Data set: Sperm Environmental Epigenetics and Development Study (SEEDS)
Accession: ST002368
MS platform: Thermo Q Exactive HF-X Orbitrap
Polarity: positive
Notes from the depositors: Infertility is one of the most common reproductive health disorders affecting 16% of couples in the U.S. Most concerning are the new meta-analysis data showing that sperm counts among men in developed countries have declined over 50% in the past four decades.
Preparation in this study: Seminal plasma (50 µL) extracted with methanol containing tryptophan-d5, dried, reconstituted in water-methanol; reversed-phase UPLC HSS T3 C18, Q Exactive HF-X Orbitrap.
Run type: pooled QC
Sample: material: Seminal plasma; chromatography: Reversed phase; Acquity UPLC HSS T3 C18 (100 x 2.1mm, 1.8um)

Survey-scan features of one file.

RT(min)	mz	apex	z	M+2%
17.45	184.073	1.7e6	-	-
17.48	123.993	1.2e7	-	-
17.48	631.528	1.7e6	-	-
17.48	166.981	1.7e6	-	-
17.48	834.681	1.3e6	-	-
17.50	129.030	2.9e7	-	-
17.50	671.575	2.9e6	-	-
17.50	695.574	2.4e6	-	-
17.50	441.238	1.3e6	-	-
17.53	157.084	2.0e7	-	-
17.56	83.060	2.9e7	-	-
17.56	644.596	2.3e6	1	-
17.58	153.006	2.1e7	-	-
17.58	108.081	1.7e7	-	-
17.61	74.096	1.8e7	-	-
17.61	469.329	1.3e7	1	-
17.61	167.988	6.8e6	-	-
17.61	672.578	1.5e6	-	-
17.64	167.979	1.5e6	-	-
17.66	166.981	1.6e6	-	-
17.69	153.006	2.1e7	-	-
17.69	447.345	2.9e6	1	-
17.69	693.543	2.8e6	1	-
17.71	669.543	1.6e7	1	9
17.71	647.562	9.7e5	-	-
17.74	670.611	1.5e6	1	-
17.79	83.060	2.8e7	-	-
17.82	159.982	1.6e7	-	-
17.87	184.073	6.1e6	-	-
17.92	579.535	2.5e7	1	10
17.92	614.572	4.7e6	1	-
17.95	815.701	2.0e7	1	15
17.95	313.274	1.4e7	1	-
17.95	341.305	1.3e7	1	-
17.98	167.988	7.0e6	-	-
17.98	837.683	2.3e6	1	-
18.08	157.084	2.0e7	-	-
18.08	806.571	6.3e6	-	-
18.19	153.006	2.4e7	-	-
18.19	758.570	1.3e7	1	-
18.22	560.502	2.1e7	-	-
18.24	129.030	2.6e7	-	-
18.27	605.551	7.4e6	1	-
18.27	341.305	5.0e6	-	-
18.27	339.289	4.4e6	-	-
18.27	71.725	1.3e6	-	-
18.29	695.559	2.6e6	1	-
18.29	166.981	2.5e6	-	-
18.29	640.588	2.1e6	1	-
18.29	167.980	2.0e6	-	-
18.29	168.977	9.5e5	-	-
18.32	166.981	1.9e6	-	-
18.37	130.980	1.5e7	-	-
18.37	784.586	4.6e6	1	-
18.37	806.568	1.3e6	-	-
18.40	731.607	9.9e6	1	-
18.40	753.589	2.6e6	1	-
18.45	734.570	1.8e7	1	-
18.45	724.528	1.3e7	-	-
18.45	792.591	1.1e7	1	-
18.45	184.074	1.3e6	-	-
18.48	750.544	1.6e7	1	-
18.48	671.574	1.4e7	1	-
18.48	879.743	1.1e7	1	19
18.48	619.528	7.9e6	-	-
18.48	645.559	3.1e6	-	-
18.48	633.544	2.3e6	-	-
18.48	905.758	1.9e6	1	-
18.48	553.460	1.8e6	-	-
18.51	878.701	2.7e6	1	-
18.51	381.297	1.3e6	-	-
18.51	874.787	9.9e5	-	-
18.53	167.988	8.4e6	-	-
18.58	760.586	1.6e7	1	11
18.58	782.568	6.5e6	-	-
18.58	409.255	1.8e6	-	-
18.58	478.329	1.8e6	-	-
18.61	718.539	3.8e6	-	-
18.64	129.030	2.9e7	-	-
18.64	153.006	2.8e7	-	-
18.64	123.993	1.3e7	-	-
18.64	585.450	4.8e6	-	-
18.64	167.979	1.3e6	-	-
18.64	529.462	1.1e6	-	-
18.66	87.081	1.3e6	-	-
18.69	168.986	5.2e6	-	-
18.69	118.121	1.0e6	-	-
18.74	671.559	2.0e6	-	-
18.74	744.555	1.9e6	-	-
18.77	167.988	9.7e6	-	-
18.80	633.543	1.9e6	-	-
18.82	786.602	6.3e6	1	12
18.85	166.981	3.5e6	-	-
18.88	129.030	2.9e7	-	-
18.88	588.533	3.1e6	-	-
18.90	101.096	2.3e7	-	-
18.90	157.084	2.1e7	-	-
18.90	133.035	2.0e7	-	-
18.93	134.959	2.8e7	-	-
18.93	151.005	2.5e7	-	-
18.93	672.578	6.2e6	-	-
18.96	167.988	1.1e7	-	-
18.96	702.544	8.3e6	-	-
19.04	812.617	2.5e6	-	-
19.06	663.454	1.5e7	1	-
19.09	759.638	1.1e7	1	13
19.09	781.620	2.7e6	-	-
19.12	133.035	2.6e7	-	-
19.14	123.983	1.9e7	-	-
19.14	123.993	1.3e7	-	-
19.14	168.986	5.2e6	-	-
19.17	168.976	1.3e6	-	-
19.27	133.035	2.7e7	-	-
19.30	151.005	2.6e7	-	-
19.30	672.627	5.1e6	1	-
19.30	632.634	1.5e6	-	-
19.30	650.645	1.0e6	-	-
19.35	118.979	2.0e7	-	-
19.35	788.617	2.5e6	1	-
19.35	785.654	1.6e6	1	-
19.38	133.035	2.8e7	-	-
19.38	163.988	2.3e7	-	-
19.38	101.096	2.2e7	-	-
